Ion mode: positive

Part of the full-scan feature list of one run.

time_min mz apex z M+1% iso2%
6.40 825.217 3.0e1 - - -
6.40 809.167 1.5e1 - - -
6.41 778.176 5.0e1 - - -
6.41 1579.297 4.5e1 - - -
6.41 807.129 3.4e1 - - -
6.41 177.058 3.0e1 - - -
6.41 1540.357 1.4e1 - - -
6.42 779.189 3.2e1 - - -
6.42 112.018 2.7e1 - - -
6.43 195.135 1.8e1 - - -
6.45 110.022 1.8e1 - - -
6.46 269.133 2.5e1 - - -
6.47 729.146 5.7e1 - - -
6.49 186.956 4.1e1 - - -
6.50 141.963 4.5e1 - - -
6.53 111.988 2.2e1 - - -
6.55 169.975 1.8e1 - - -
6.55 115.971 1.6e1 - - -
6.55 128.955 5.5e1 - - -
6.55 130.006 1.5e1 - - -
6.56 110.024 1.8e1 - - -
6.57 102.017 1.5e1 - - -
6.58 159.965 1.5e1 - - -
6.64 186.957 4.0e1 - - -
6.64 130.014 1.7e1 - - -
6.70 100.513 1.5e1 - - -
6.71 110.020 1.8e1 - - -
6.72 158.002 3.9e1 - - -
6.72 102.020 1.6e1 - - -
6.74 112.020 3.3e1 - - -
6.76 803.183 1.8e1 - - -
6.77 102.016 2.0e1 - - -
6.82 141.962 4.6e1 - - -
6.82 186.956 4.4e1 - - -
6.82 169.982 1.5e1 - - -
6.82 110.023 2.3e1 - - -
6.87 145.931 1.4e1 - - -
6.88 159.964 1.4e1 - - -
6.90 171.999 1.4e1 - - -
6.93 128.954 5.2e1 - - -
